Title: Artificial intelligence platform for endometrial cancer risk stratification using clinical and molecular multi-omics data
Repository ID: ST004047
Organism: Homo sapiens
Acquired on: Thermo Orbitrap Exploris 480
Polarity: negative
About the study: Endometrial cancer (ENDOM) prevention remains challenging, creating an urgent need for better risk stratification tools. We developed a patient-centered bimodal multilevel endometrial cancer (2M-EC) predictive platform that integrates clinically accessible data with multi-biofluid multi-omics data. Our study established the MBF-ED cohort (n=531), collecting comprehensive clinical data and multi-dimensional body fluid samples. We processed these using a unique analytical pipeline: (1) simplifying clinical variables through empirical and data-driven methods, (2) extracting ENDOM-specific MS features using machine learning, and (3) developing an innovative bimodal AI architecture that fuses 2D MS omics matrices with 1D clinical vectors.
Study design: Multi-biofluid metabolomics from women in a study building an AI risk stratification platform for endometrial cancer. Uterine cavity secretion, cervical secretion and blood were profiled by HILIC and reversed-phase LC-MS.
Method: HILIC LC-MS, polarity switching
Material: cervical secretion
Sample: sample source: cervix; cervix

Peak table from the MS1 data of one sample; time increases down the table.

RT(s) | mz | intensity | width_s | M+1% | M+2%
456 | 74.025 | 7.5e5 | 5 | - | -
456 | 138.971 | 6.4e5 | 84 | - | -
456 | 632.204 | 2.8e5 | 24 | 26 | -
457 | 146.966 | 6.0e5 | 38 | - | -
458 | 103.040 | 1.5e6 | 26 | - | -
458 | 75.009 | 1.1e6 | 7 | - | -
458 | 102.020 | 4.1e5 | 9 | - | -
460 | 301.163 | 2.2e5 | 8 | - | -
462 | 246.146 | 3.9e5 | 11 | - | -
462 | 579.027 | 3.5e5 | 5 | - | -
462 | 127.002 | 3.3e5 | 4 | - | -
462 | 240.051 | 3.0e5 | 5 | - | -
463 | 302.052 | 6.1e5 | 5 | 14 | -
463 | 320.062 | 5.4e5 | 5 | - | -
463 | 342.044 | 4.2e5 | 5 | - | -
463 | 426.022 | 2.4e5 | 46 | - | -
463 | 110.025 | 2.4e5 | 15 | - | -
464 | 126.905 | 2.0e6 | 3 | - | -
464 | 124.007 | 2.0e6 | 3 | - | -
464 | 855.849 | 1.3e6 | 3 | 23 | 33
464 | 117.019 | 1.2e6 | 3 | - | -
464 | 134.895 | 8.5e5 | 5 | - | -
464 | 116.972 | 7.7e5 | 3 | - | -
464 | 300.040 | 5.1e5 | 3 | - | -
464 | 298.070 | 4.7e5 | 3 | - | -
464 | 119.976 | 4.0e5 | 3 | - | -
464 | 215.033 | 3.8e5 | 3 | - | -
464 | 98.025 | 3.7e5 | 66 | - | -
464 | 118.970 | 2.8e5 | 5 | - | -
464 | 136.892 | 2.7e5 | 4 | - | -
464 | 79.957 | 2.7e5 | 21 | - | -
464 | 604.069 | 2.4e5 | 6 | - | -
464 | 244.083 | 2.3e5 | 4 | - | -
466 | 265.148 | 3.6e5 | 3 | - | -
466 | 381.226 | 2.2e5 | 10 | - | -
468 | 216.135 | 1.3e6 | 10 | 11 | -
468 | 679.230 | 3.8e5 | 8 | - | -
468 | 568.606 | 3.1e5 | 8 | - | -
468 | 75.009 | 1.1e6 | 10 | - | -
470 | 73.030 | 8.7e5 | 15 | - | -
470 | 78.959 | 7.4e5 | 3 | - | -
470 | 539.139 | 2.4e6 | 7 | 21 | 35
470 | 221.067 | 2.2e6 | 9 | 9 | -
470 | 465.123 | 1.5e6 | 9 | 19 | 5
470 | 819.873 | 9.3e5 | 15 | 20 | -
470 | 341.109 | 8.6e5 | 10 | 18 | -
470 | 583.088 | 4.4e5 | 9 | 18 | 103
470 | 563.183 | 4.3e5 | 9 | 32 | -
470 | 720.305 | 3.5e5 | 7 | 30 | -
470 | 143.035 | 2.9e5 | 10 | - | -
470 | 585.165 | 2.8e5 | 10 | 23 | -
470 | 628.177 | 2.7e5 | 6 | 31 | -
471 | 282.029 | 1.9e6 | 8 | 9 | 5
471 | 161.046 | 1.4e6 | 15 | 10 | -
471 | 274.141 | 7.7e5 | 7 | - | -
471 | 425.130 | 7.7e5 | 9 | 21 | -
471 | 405.101 | 6.0e5 | 10 | 17 | -
471 | 569.108 | 5.5e5 | 11 | 22 | -
471 | 547.126 | 4.3e5 | 9 | 20 | -
471 | 97.030 | 3.9e5 | 10 | - | -
471 | 658.231 | 3.8e5 | 9 | 26 | -
471 | 577.162 | 3.2e5 | 7 | 20 | -
471 | 651.111 | 3.2e5 | 9 | 30 | -
471 | 303.070 | 2.4e5 | 11 | - | -
472 | 503.162 | 1.4e6 | 10 | 24 | 5
472 | 101.024 | 6.6e5 | 11 | - | -
472 | 487.105 | 4.6e5 | 9 | - | -
472 | 103.040 | 1.4e6 | 5 | - | -
473 | 864.384 | 9.6e5 | 7 | 39 | -
473 | 259.023 | 2.3e5 | 15 | - | -
474 | 582.118 | 2.8e5 | 5 | 31 | -
476 | 273.157 | 1.4e6 | 8 | 12 | -
476 | 290.088 | 3.1e5 | 80 | - | -
476 | 545.269 | 1.9e6 | 7 | 27 | 4
479 | 73.030 | 7.2e5 | 19 | - | -
481 | 124.007 | 3.3e5 | 15 | - | -
482 | 78.959 | 1.4e6 | 13 | - | -
482 | 232.130 | 2.9e5 | 10 | - | -
484 | 772.219 | 2.8e5 | 6 | 33 | -
485 | 75.009 | 9.7e5 | 3 | - | -
485 | 385.606 | 3.7e5 | 6 | 36 | -
485 | 326.000 | 3.0e5 | 26 | - | -
486 | 619.295 | 1.3e6 | 15 | 35 | 8
486 | 96.970 | 1.1e6 | 23 | - | -
486 | 416.215 | 3.8e5 | 15 | 19 | -
486 | 202.120 | 2.4e5 | 19 | - | -
486 | 116.929 | 2.6e6 | 37 | - | -
486 | 140.012 | 7.3e5 | 31 | - | -
488 | 128.035 | 5.2e5 | 5 | - | -
488 | 75.009 | 1.1e6 | 9 | - | -
490 | 364.961 | 2.3e5 | 66 | - | -
490 | 96.970 | 1.3e6 | 9 | - | -
492 | 78.959 | 1.6e6 | 9 | - | -
492 | 89.026 | 2.4e5 | 3 | - | -
494 | 611.145 | 7.8e5 | 6 | 27 | 11
494 | 305.069 | 4.6e5 | 5 | 22 | -
494 | 633.127 | 2.4e5 | 5 | - | -
495 | 344.194 | 3.5e5 | 9 | - | -
496 | 855.850 | 2.6e6 | 2 | 23 | 35
496 | 78.959 | 1.6e6 | 5 | - | -
496 | 300.040 | 4.5e5 | 4 | - | -
496 | 944.888 | 3.8e5 | 4 | - | -
497 | 134.895 | 1.2e6 | 6 | - | -
497 | 117.019 | 6.1e5 | 5 | - | -
497 | 136.892 | 3.4e5 | 7 | - | -
499 | 75.009 | 1.0e6 | 7 | - | -
499 | 168.043 | 4.2e5 | 27 | - | -
500 | 96.970 | 1.4e6 | 7 | - | -
501 | 124.007 | 1.2e6 | 6 | - | -
501 | 126.905 | 1.1e6 | 7 | - | -
501 | 73.030 | 7.0e5 | 11 | - | -
501 | 128.035 | 5.6e5 | 77 | - | -
501 | 119.976 | 3.8e5 | 3 | - | -
501 | 329.030 | 3.6e5 | 6 | - | -
501 | 146.046 | 3.5e5 | 5 | - | -
501 | 298.070 | 3.0e5 | 3 | - | -
501 | 377.086 | 2.8e5 | 5 | - | -
501 | 215.033 | 2.7e5 | 4 | - | -
501 | 116.973 | 2.7e5 | 4 | - | -
501 | 242.080 | 2.6e5 | 25 | - | -
501 | 145.062 | 2.5e5 | 12 | - | -
502 | 136.965 | 6.0e5 | 36 | - | -
502 | 288.073 | 3.0e5 | 43 | - | -
504 | 242.151 | 2.9e5 | 13 | - | -
505 | 96.970 | 1.5e6 | 6 | - | -
505 | 282.157 | 2.7e5 | 9 | - | -
505 | 89.027 | 2.3e5 | 5 | - | -
506 | 75.009 | 1.2e6 | 7 | - | -
506 | 102.020 | 4.7e5 | 72 | - | -
507 | 78.959 | 1.6e6 | 8 | - | -
509 | 73.030 | 6.4e5 | 11 | - | -
509 | 545.173 | 2.3e6 | 9 | 22 | 7
509 | 822.374 | 1.6e6 | 7 | 40 | 11
509 | 383.120 | 1.4e6 | 8 | 17 | 4
509 | 627.175 | 4.6e5 | 7 | 26 | -
509 | 503.162 | 4.0e5 | 11 | - | -
509 | 649.157 | 3.4e5 | 7 | 27 | -
509 | 425.130 | 2.3e5 | 6 | - | -
509 | 893.411 | 2.2e5 | 7 | 58 | -
509 | 350.110 | 2.2e5 | 25 | - | -
509 | 341.109 | 2.2e5 | 8 | - | -
510 | 728.210 | 1.6e6 | 8 | 32 | 10
510 | 587.183 | 8.2e5 | 7 | 26 | -
510 | 701.191 | 5.1e5 | 8 | 38 | 39
510 | 567.154 | 3.0e5 | 8 | 28 | -
511 | 665.215 | 3.0e6 | 9 | 27 | 8
511 | 221.067 | 5.3e5 | 11 | 12 | -
511 | 763.191 | 4.7e5 | 9 | 23 | -
511 | 747.218 | 3.3e5 | 7 | 29 | -
512 | 78.959 | 1.7e6 | 7 | - | -
515 | 75.009 | 1.3e6 | 11 | - | -
515 | 74.025 | 7.9e5 | 61 | - | -
516 | 116.929 | 2.1e6 | 6 | - | -
516 | 282.958 | 3.7e5 | 77 | - | -
517 | 96.970 | 2.0e6 | 31 | - | -
517 | 78.959 | 1.6e6 | 6 | - | -
517 | 328.185 | 5.5e5 | 117 | - | -
517 | 175.072 | 4.1e5 | 100 | - | -
517 | 124.007 | 2.2e5 | 6 | - | -
520 | 116.929 | 2.0e6 | 15 | - | -
520 | 283.130 | 7.8e5 | 104 | - | -
520 | 326.197 | 3.7e5 | 111 | - | -
521 | 75.009 | 1.4e6 | 6 | 3 | -
525 | 827.267 | 1.4e6 | 6 | 33 | 11
525 | 73.030 | 5.3e5 | 4 | - | -
525 | 707.225 | 4.3e5 | 6 | 32 | 11
525 | 324.182 | 2.4e5 | 108 | - | -
526 | 327.181 | 2.7e6 | 121 | - | -
527 | 124.007 | 2.9e5 | 5 | - | -
527 | 558.678 | 2.6e5 | 7 | 48 | -
528 | 73.030 | 6.2e5 | 13 | - | -
530 | 78.959 | 1.2e6 | 7 | - | -
530 | 157.062 | 3.3e5 | 113 | - | -
530 | 342.000 | 2.7e5 | 17 | - | -
533 | 103.040 | 2.3e6 | 58 | - | -
533 | 73.030 | 6.1e5 | 5 | - | -
533 | 75.009 | 1.4e6 | 11 | 3 | -
533 | 74.025 | 9.1e5 | 7 | - | -
534 | 989.320 | 5.1e5 | 6 | 45 | 16
536 | 88.040 | 5.2e5 | 80 | - | -
537 | 116.929 | 1.8e6 | 9 | - | -
539 | 129.056 | 2.3e5 | 134 | - | -
541 | 96.970 | 1.3e6 | 5 | - | -
541 | 124.007 | 2.2e5 | 20 | - | -
541 | 103.040 | 2.5e6 | 9 | - | -
543 | 88.040 | 5.6e5 | 17 | - | -
543 | 116.072 | 5.0e5 | 3 | - | -
543 | 87.009 | 4.2e5 | 8 | - | -
543 | 94.981 | 4.0e5 | 106 | - | -
543 | 75.009 | 1.6e6 | 9 | - | -
545 | 74.025 | 1.0e6 | 7 | - | -
545 | 116.072 | 4.7e5 | 3 | - | -
545 | 124.040 | 4.2e5 | 27 | - | -
546 | 131.083 | 1.3e6 | 16 | 6 | -
546 | 255.107 | 6.9e5 | 14 | 9 | -
549 | 96.970 | 1.3e6 | 9 | - | -
549 | 73.030 | 6.0e5 | 9 | - | -
549 | 121.030 | 4.9e5 | 162 | 9 | -
549 | 116.072 | 4.6e5 | 20 | - | -
549 | 112.052 | 4.1e5 | 36 | - | -
550 | 134.047 | 4.1e5 | 22 | - | -
550 | 101.024 | 3.1e5 | 84 | - | -
551 | 197.054 | 3.2e5 | 106 | - | -
551 | 145.098 | 2.4e6 | 5 | - | -
551 | 73.030 | 6.1e5 | 3 | - | -
552 | 124.040 | 5.1e5 | 36 | - | -
553 | 75.009 | 1.5e6 | 4 | 3 | -
553 | 102.020 | 5.4e5 | 70 | - | -
553 | 145.098 | 2.8e6 | 3 | - | -
553 | 134.047 | 4.3e5 | 35 | - | -
555 | 73.030 | 6.0e5 | 5 | - | -
555 | 87.009 | 4.1e5 | 21 | - | -
555 | 130.087 | 3.9e5 | 45 | - | -
557 | 227.101 | 3.6e5 | 23 | - | -
557 | 75.009 | 1.5e6 | 3 | - | -
557 | 74.025 | 1.0e6 | 8 | - | -
557 | 121.030 | 4.6e5 | 12 | - | -
558 | 109.041 | 2.8e5 | 75 | - | -
559 | 96.970 | 1.2e6 | 10 | - | -
559 | 78.919 | 5.7e5 | 34 | - | -
559 | 73.030 | 6.3e5 | 5 | - | -
561 | 293.176 | 6.5e5 | 123 | - | -
562 | 80.917 | 7.2e5 | 15 | - | -
562 | 119.017 | 4.8e5 | 47 | - | -
562 | 221.155 | 4.4e5 | 103 | - | -
562 | 310.174 | 3.8e5 | 96 | - | -
562 | 112.052 | 3.7e5 | 40 | - | -
562 | 141.017 | 3.0e6 | 8 | - | -
562 | 75.009 | 1.6e6 | 11 | - | -
562 | 74.025 | 1.0e6 | 7 | - | -
563 | 286.993 | 2.5e5 | 62 | - | -
566 | 74.025 | 9.6e5 | 5 | - | -
566 | 237.125 | 2.4e5 | 177 | - | -
567 | 78.919 | 7.8e5 | 9 | - | -
568 | 117.929 | 4.6e5 | 23 | - | -
568 | 167.983 | 2.9e5 | 65 | - | -
569 | 191.020 | 1.5e6 | 67 | - | -
569 | 133.014 | 1.3e6 | 95 | - | -
569 | 195.051 | 8.9e5 | 181 | 8 | -
569 | 73.030 | 6.4e5 | 13 | - | -
569 | 147.030 | 5.0e5 | 92 | - | -
570 | 96.970 | 1.1e6 | 10 | - | -
570 | 285.989 | 2.3e6 | 72 | - | -
571 | 80.917 | 8.5e5 | 11 | - | -
571 | 168.981 | 2.2e5 | 58 | - | -
572 | 121.030 | 4.4e5 | 13 | - | -
572 | 103.040 | 2.7e6 | 8 | - | -
572 | 236.105 | 5.7e5 | 122 | - | -
572 | 87.009 | 4.3e5 | 34 | - | -
573 | 119.017 | 4.6e5 | 11 | - | -
574 | 103.040 | 2.7e6 | 2 | - | -
574 | 75.009 | 1.5e6 | 5 | - | -
574 | 74.025 | 9.8e5 | 7 | - | -
575 | 211.109 | 3.7e5 | 62 | - | -
576 | 78.959 | 6.6e5 | 5 | - | -
578 | 80.917 | 8.4e5 | 3 | - | -
578 | 131.083 | 3.5e5 | 26 | - | -
578 | 212.093 | 3.3e5 | 72 | - | -
579 | 308.187 | 2.8e5 | 111 | - | -
580 | 96.970 | 9.9e5 | 6 | - | -
580 | 74.025 | 9.6e5 | 3 | - | -
580 | 73.030 | 5.8e5 | 9 | - | -
581 | 88.040 | 5.5e5 | 27 | - | -
584 | 882.868 | 2.6e6 | 3 | 24 | 5
584 | 819.873 | 1.1e6 | 3 | 23 | -
584 | 96.970 | 1.0e6 | 5 | - | -
584 | 855.849 | 8.9e5 | 3 | 21 | 39
584 | 165.041 | 2.8e5 | 102 | - | -
584 | 124.007 | 2.5e5 | 20 | - | -
584 | 899.798 | 2.5e5 | 3 | - | -
585 | 80.917 | 1.0e6 | 3 | - | -
585 | 116.035 | 2.3e5 | 175 | - | -
586 | 103.040 | 3.1e6 | 10 | 6 | -
586 | 75.009 | 1.6e6 | 14 | 3 | -
586 | 74.025 | 1.1e6 | 6 | - | -
586 | 116.072 | 5.0e5 | 25 | - | -
586 | 309.171 | 1.7e6 | 127 | - | -
586 | 78.959 | 6.5e5 | 9 | - | -
586 | 227.005 | 3.6e5 | 61 | - | -
586 | 111.009 | 3.0e5 | 78 | - | -
586 | 217.098 | 3.0e5 | 131 | - | -
587 | 244.961 | 5.1e5 | 59 | - | -
587 | 282.146 | 2.2e5 | 53 | - | -
588 | 166.984 | 2.7e6 | 74 | - | -
588 | 73.030 | 6.4e5 | 5 | - | -
588 | 89.027 | 3.1e5 | 8 | - | -
590 | 141.017 | 3.0e6 | 14 | - | -
590 | 96.970 | 8.6e5 | 8 | - | -
590 | 75.009 | 1.5e6 | 15 | - | -
590 | 236.953 | 9.3e5 | 60 | - | -
590 | 73.030 | 6.4e5 | 8 | - | -
590 | 117.929 | 5.4e5 | 13 | - | -
590 | 121.030 | 4.8e5 | 18 | - | -
590 | 314.930 | 2.6e5 | 46 | - | -
590 | 182.032 | 2.3e5 | 54 | - | -
591 | 103.040 | 3.0e6 | 13 | - | -
591 | 284.920 | 4.3e5 | 52 | - | -
591 | 117.056 | 2.3e5 | 90 | - | -
592 | 78.919 | 1.1e6 | 46 | - | -
592 | 80.917 | 1.1e6 | 13 | - | -
592 | 117.067 | 2.6e5 | 80 | - | -
593 | 117.929 | 6.1e5 | 3 | - | -
593 | 94.981 | 5.2e5 | 48 | - | -
593 | 119.017 | 4.8e5 | 15 | - | -
594 | 132.923 | 3.0e5 | 8 | - | -
595 | 272.883 | 1.6e6 | 52 | - | -
595 | 195.906 | 1.5e6 | 56 | - | -
595 | 226.951 | 2.3e5 | 55 | - | -
596 | 174.955 | 4.3e5 | 46 | - | -
596 | 208.935 | 3.5e5 | 21 | - | -
596 | 196.903 | 4.5e5 | 53 | - | -
596 | 242.000 | 3.8e5 | 72 | - | -
596 | 273.883 | 3.7e5 | 39 | - | -
596 | 233.924 | 2.6e5 | 31 | - | -
596 | 197.993 | 2.2e5 | 56 | - | -
597 | 117.929 | 6.7e5 | 3 | - | -
597 | 235.182 | 2.5e5 | 23 | - | -
598 | 173.958 | 6.2e5 | 47 | 17 | -
598 | 292.892 | 3.8e5 | 21 | - | -
598 | 154.947 | 2.6e6 | 52 | - | -
598 | 196.994 | 2.2e6 | 61 | - | -
598 | 232.925 | 1.8e6 | 29 | - | -
598 | 192.911 | 5.3e5 | 52 | - | -
599 | 117.929 | 7.3e5 | 15 | 8 | -
599 | 178.984 | 6.2e5 | 60 | - | -
599 | 119.017 | 5.9e5 | 6 | - | -
599 | 121.030 | 3.8e5 | 6 | - | -
599 | 155.947 | 2.9e5 | 52 | 16 | -
599 | 350.861 | 2.6e5 | 23 | - | -
600 | 80.917 | 1.1e6 | 3 | - | -
600 | 73.030 | 6.7e5 | 6 | - | -
600 | 221.031 | 4.4e5 | 77 | - | -
600 | 114.934 | 3.5e5 | 43 | - | -
600 | 118.927 | 2.2e5 | 26 | - | -
601 | 94.981 | 5.2e5 | 7 | - | -
602 | 256.961 | 4.4e5 | 32 | - | -
602 | 80.917 | 1.1e6 | 11 | - | -
603 | 141.017 | 2.7e6 | 7 | - | -
604 | 119.017 | 5.3e5 | 3 | - | -
604 | 95.952 | 3.1e5 | 19 | - | -
606 | 94.981 | 5.0e5 | 3 | - | -
610 | 88.040 | 2.9e5 | 5 | - | -
610 | 98.025 | 3.3e5 | 99 | - | -
610 | 100.934 | 2.7e5 | 19 | - | -
614 | 74.025 | 5.8e5 | 4 | - | -
620 | 74.025 | 5.3e5 | 3 | - | -
621 | 101.061 | 5.1e5 | 12 | - | -
622 | 328.984 | 2.2e5 | 35 | - | -
624 | 125.929 | 4.3e5 | 8 | - | -
625 | 94.981 | 7.7e5 | 20 | - | -
625 | 76.970 | 2.7e5 | 3 | - | -
627 | 115.921 | 3.2e5 | 33 | - | -
628 | 98.025 | 3.8e5 | 13 | - | -
633 | 100.934 | 5.7e5 | 4 | - | -
633 | 98.025 | 4.3e5 | 4 | - | -
633 | 76.970 | 4.2e5 | 8 | - | -
637 | 115.921 | 4.0e5 | 10 | - | -
639 | 75.009 | 5.9e5 | 9 | - | -
639 | 100.934 | 6.8e5 | 9 | - | -
639 | 98.025 | 4.5e5 | 8 | - | -
640 | 121.030 | 3.4e5 | 38 | - | -
643 | 134.895 | 4.6e5 | 21 | - | -
644 | 80.917 | 4.0e5 | 6 | - | -
645 | 75.009 | 6.5e5 | 6 | - | -
647 | 76.970 | 3.1e6 | 3 | - | -
648 | 101.061 | 6.4e5 | 26 | - | -
649 | 204.971 | 6.7e5 | 40 | - | -
649 | 220.945 | 5.1e5 | 41 | - | -
649 | 246.981 | 4.9e5 | 29 | - | -
650 | 100.934 | 1.8e6 | 8 | - | -
650 | 119.947 | 2.7e5 | 26 | - | -
652 | 75.009 | 9.0e5 | 5 | - | -
652 | 95.980 | 8.9e5 | 7 | - | -
652 | 130.944 | 6.3e5 | 8 | - | -
652 | 87.009 | 4.2e5 | 10 | - | -
652 | 286.916 | 4.0e5 | 42 | - | -
652 | 72.009 | 3.8e5 | 34 | - | -
652 | 270.943 | 2.6e5 | 41 | - | -
652 | 78.959 | 2.3e5 | 26 | - | -
652 | 285.989 | 1.6e6 | 33 | 9 | -
652 | 262.955 | 3.7e5 | 30 | - | -
652 | 344.998 | 3.5e5 | 31 | - | -
653 | 241.999 | 2.4e5 | 35 | - | -
653 | 96.970 | 2.2e5 | 23 | - | -
654 | 73.030 | 8.2e5 | 53 | - | -
654 | 100.934 | 2.3e6 | 5 | - | -
654 | 166.984 | 1.1e6 | 45 | - | -
654 | 87.009 | 5.4e5 | 10 | - | -
654 | 326.909 | 2.3e5 | 44 | - | -
655 | 343.995 | 2.4e6 | 39 | - | -
655 | 80.917 | 1.2e6 | 12 | - | -
656 | 101.061 | 7.4e5 | 9 | - | -
656 | 130.944 | 7.1e5 | 6 | - | -
656 | 125.929 | 1.2e6 | 28 | - | -
658 | 100.934 | 2.5e6 | 5 | - | -
658 | 75.009 | 1.0e6 | 7 | - | -
659 | 141.017 | 2.2e6 | 39 | - | -
659 | 80.917 | 1.2e6 | 5 | - | -
659 | 95.980 | 1.2e6 | 8 | - | -
659 | 121.030 | 4.9e5 | 19 | - | -
